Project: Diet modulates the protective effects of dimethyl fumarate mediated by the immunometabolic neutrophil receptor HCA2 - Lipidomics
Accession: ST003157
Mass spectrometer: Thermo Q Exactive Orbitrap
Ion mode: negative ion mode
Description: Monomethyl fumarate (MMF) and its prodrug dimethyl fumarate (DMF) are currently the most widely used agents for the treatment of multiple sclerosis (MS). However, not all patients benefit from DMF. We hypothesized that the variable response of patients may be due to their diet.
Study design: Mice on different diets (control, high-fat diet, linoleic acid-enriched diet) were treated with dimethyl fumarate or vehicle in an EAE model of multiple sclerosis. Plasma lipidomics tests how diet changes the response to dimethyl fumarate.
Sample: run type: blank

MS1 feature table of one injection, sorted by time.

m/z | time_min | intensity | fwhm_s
688.777 | 5.22 | 2.7e5 | 8
913.586 | 5.24 | 2.5e5 | 11
915.601 | 5.26 | 1.1e6 | 8
961.607 | 5.26 | 3.3e5 | 8
951.578 | 5.26 | 3.2e5 | 8
978.596 | 5.26 | 1.7e5 | 7
422.308 | 5.43 | 7.9e4 | 9
1250.740 | 5.68 | 8.9e4 | 9
409.313 | 5.90 | 7.1e5 | 8
655.424 | 6.14 | 4.4e5 | 9
1243.746 | 6.14 | 1.1e5 | 9
1253.775 | 6.14 | 1.1e5 | 9
1270.766 | 6.14 | 8.4e4 | 10
1205.756 | 6.14 | 8.3e4 | 12
1135.714 | 6.34 | 1.7e5 | 9
1234.745 | 6.47 | 1.4e5 | 9
1119.718 | 6.47 | 1.2e5 | 9
1191.771 | 7.07 | 5.7e5 | 10
1189.757 | 7.07 | 3.6e5 | 11
915.600 | 7.09 | 7.8e5 | 10
1254.767 | 7.09 | 3.5e5 | 10
969.611 | 7.09 | 3.3e5 | 10
1227.748 | 7.09 | 2.8e5 | 10
1305.764 | 7.09 | 1.0e5 | 8
1237.778 | 7.09 | 8.4e4 | 10
918.550 | 7.18 | 1.3e5 | 10
1218.748 | 7.52 | 1.6e5 | 10
656.886 | 8.32 | 2.3e5 | 43
602.915 | 8.32 | 1.2e5 | 209
646.858 | 8.32 | 1.0e5 | 114
1173.760 | 8.35 | 1.5e6 | 10
588.899 | 8.35 | 2.7e5 | 210
520.911 | 8.35 | 2.7e5 | 115
724.874 | 8.35 | 1.5e5 | 43
578.870 | 8.35 | 1.1e5 | 115
792.861 | 8.35 | 9.8e4 | 31
510.882 | 8.35 | 8.9e4 | 41
1265.671 | 8.35 | 8.5e4 | 14
1303.718 | 8.35 | 8.2e4 | 11
1175.776 | 8.37 | 6.9e6 | 10
1238.770 | 8.37 | 1.2e6 | 10
1211.753 | 8.37 | 8.1e5 | 10
1221.780 | 8.37 | 7.7e5 | 10
1289.768 | 8.37 | 2.2e5 | 10
1243.761 | 8.37 | 1.9e5 | 11
1339.678 | 8.37 | 1.2e5 | 11
452.923 | 8.37 | 1.1e5 | 35
534.926 | 8.40 | 1.3e5 | 43
1337.680 | 8.40 | 1.0e5 | 11
670.903 | 8.42 | 9.2e4 | 210
896.550 | 8.44 | 1.3e6 | 10
964.538 | 8.44 | 8.8e5 | 10
1032.525 | 8.44 | 8.1e5 | 10
1168.500 | 8.44 | 5.2e5 | 9
1100.512 | 8.44 | 5.2e5 | 10
1236.486 | 8.44 | 3.6e5 | 10
1372.460 | 8.44 | 1.7e5 | 12
954.509 | 8.44 | 1.3e5 | 10
1158.471 | 8.44 | 1.1e5 | 9
1362.432 | 8.44 | 9.5e4 | 10
1226.456 | 8.44 | 9.2e4 | 12
1182.516 | 8.44 | 8.8e4 | 11
914.545 | 8.44 | 7.7e4 | 6
828.563 | 8.47 | 7.1e6 | 9
827.557 | 8.47 | 5.0e5 | 9
1304.473 | 8.47 | 2.5e5 | 9
886.522 | 8.47 | 1.6e5 | 10
1022.496 | 8.47 | 1.3e5 | 10
1090.483 | 8.47 | 1.2e5 | 9
1440.448 | 8.47 | 1.1e5 | 10
1294.445 | 8.47 | 9.6e4 | 10
895.544 | 8.47 | 9.3e4 | 10
1114.527 | 8.47 | 8.9e4 | 10
913.540 | 8.47 | 8.2e4 | 9
1064.462 | 8.47 | 8.0e4 | 8
1046.541 | 8.49 | 8.8e4 | 10
1394.525 | 8.63 | 3.3e5 | 13
1139.564 | 8.63 | 1.9e5 | 15
1462.512 | 8.63 | 1.7e5 | 16
1384.496 | 8.63 | 1.5e5 | 15
1249.523 | 8.63 | 1.3e5 | 15
1054.587 | 8.65 | 1.7e6 | 15
1190.562 | 8.65 | 7.6e5 | 15
1258.548 | 8.65 | 5.6e5 | 15
1044.559 | 8.65 | 3.7e5 | 15
1326.536 | 8.65 | 3.3e5 | 16
1996.185 | 8.65 | 2.5e5 | 12
1180.533 | 8.65 | 2.4e5 | 15
2064.169 | 8.65 | 2.1e5 | 12
1132.530 | 8.65 | 1.9e5 | 14
1272.563 | 8.65 | 1.9e5 | 13
912.595 | 8.65 | 1.3e5 | 12
985.593 | 8.65 | 1.3e5 | 15
1877.197 | 8.65 | 1.2e5 | 8
1205.581 | 8.65 | 1.1e5 | 15
1520.472 | 8.65 | 1.0e5 | 11
790.604 | 8.65 | 1.0e5 | 13
1452.482 | 8.65 | 8.9e4 | 13
981.586 | 8.65 | 8.7e4 | 16
1262.535 | 8.65 | 8.6e4 | 15
1183.534 | 8.65 | 8.5e4 | 13
1201.524 | 8.65 | 8.2e4 | 10
1002.576 | 8.65 | 8.1e4 | 12
918.613 | 8.67 | 3.9e6 | 14
986.600 | 8.67 | 2.6e6 | 14
1122.574 | 8.67 | 1.2e6 | 15
908.584 | 8.67 | 4.8e5 | 15
796.653 | 8.67 | 4.6e5 | 12
976.571 | 8.67 | 4.4e5 | 14
1928.196 | 8.67 | 3.4e5 | 12
1071.576 | 8.67 | 2.6e5 | 12
1003.589 | 8.67 | 2.3e5 | 15
1714.208 | 8.67 | 2.2e5 | 12
1918.168 | 8.67 | 2.0e5 | 10
867.614 | 8.67 | 1.8e5 | 14
2325.888 | 8.67 | 1.8e5 | 7
1316.506 | 8.67 | 1.8e5 | 15
1850.181 | 8.67 | 1.6e5 | 12
1741.228 | 8.67 | 1.5e5 | 9
1207.552 | 8.67 | 1.4e5 | 15
2393.880 | 8.67 | 1.4e5 | 9
2056.144 | 8.67 | 1.2e5 | 8
1184.543 | 8.67 | 1.1e5 | 13
1365.973 | 8.67 | 1.1e5 | 49
1765.945 | 8.67 | 1.1e5 | 16
1565.960 | 8.67 | 1.0e5 | 25
1053.581 | 8.67 | 9.8e4 | 12
1252.530 | 8.67 | 9.7e4 | 13
782.638 | 8.69 | 3.9e7 | 12
722.616 | 8.69 | 1.0e7 | 12
850.625 | 8.69 | 6.1e6 | 12
781.631 | 8.69 | 1.6e6 | 14
1520.274 | 8.69 | 1.3e6 | 8
1588.261 | 8.69 | 1.1e6 | 10
1656.251 | 8.69 | 1.0e6 | 12
1724.237 | 8.69 | 9.9e5 | 10
1792.223 | 8.69 | 6.7e5 | 10
772.609 | 8.69 | 6.0e5 | 12
1860.210 | 8.69 | 5.4e5 | 10
840.596 | 8.69 | 5.0e5 | 14
721.610 | 8.69 | 4.9e5 | 12
799.628 | 8.69 | 3.4e5 | 12
1068.603 | 8.69 | 3.1e5 | 12
935.602 | 8.69 | 2.6e5 | 12
864.640 | 8.69 | 2.6e5 | 14
1112.546 | 8.69 | 2.4e5 | 15
2461.859 | 8.69 | 2.3e5 | 8
2463.869 | 8.69 | 2.1e5 | 10
723.565 | 8.69 | 2.1e5 | 10
1782.196 | 8.69 | 2.1e5 | 8
1646.219 | 8.69 | 2.0e5 | 10
2530.847 | 8.69 | 1.9e5 | 10
917.606 | 8.69 | 1.8e5 | 14
1064.543 | 8.69 | 1.6e5 | 14
1116.556 | 8.69 | 1.5e5 | 14
1587.256 | 8.69 | 1.2e5 | 9
1578.234 | 8.69 | 1.2e5 | 9
1070.557 | 8.69 | 1.2e5 | 10
1510.245 | 8.69 | 1.1e5 | 8
1265.979 | 8.69 | 1.1e5 | 16
1544.512 | 8.69 | 8.8e4 | 13
1018.535 | 8.69 | 8.4e4 | 10
1121.566 | 8.69 | 7.9e4 | 14
753.541 | 8.72 | 3.0e6 | 13
775.523 | 8.72 | 5.9e5 | 13
843.511 | 8.72 | 4.1e5 | 15
1000.615 | 8.72 | 3.5e5 | 14
849.619 | 8.72 | 3.0e5 | 14
911.499 | 8.72 | 2.8e5 | 15
932.629 | 8.72 | 2.6e5 | 14
1136.589 | 8.72 | 2.4e5 | 15
2598.838 | 8.72 | 2.2e5 | 7
1048.571 | 8.72 | 2.2e5 | 13
1491.179 | 8.72 | 2.0e5 | 9
980.581 | 8.72 | 2.0e5 | 12
1513.161 | 8.72 | 1.9e5 | 11
752.534 | 8.72 | 1.8e5 | 15
1581.146 | 8.72 | 1.7e5 | 12
1204.578 | 8.72 | 1.7e5 | 15
1809.210 | 8.72 | 1.4e5 | 7
1986.153 | 8.72 | 1.0e5 | 11
2132.152 | 8.72 | 9.4e4 | 10
927.565 | 8.72 | 7.6e4 | 14
979.485 | 8.77 | 1.9e5 | 13
1248.520 | 8.77 | 1.6e5 | 15
996.556 | 8.77 | 1.4e5 | 13
1047.473 | 8.77 | 1.4e5 | 11
1181.536 | 8.77 | 1.4e5 | 16
1340.550 | 8.77 | 1.3e5 | 15
928.568 | 8.77 | 1.2e5 | 14
1408.539 | 8.77 | 1.2e5 | 15
1200.516 | 8.77 | 1.2e5 | 16
1115.462 | 8.77 | 1.1e5 | 11
995.555 | 8.77 | 9.9e4 | 16
950.550 | 8.77 | 8.4e4 | 15
1478.184 | 8.87 | 3.8e5 | 11
1682.145 | 8.87 | 3.4e5 | 8
1750.133 | 8.87 | 2.4e5 | 8
1818.117 | 8.87 | 2.3e5 | 6
1886.105 | 8.87 | 1.2e5 | 9
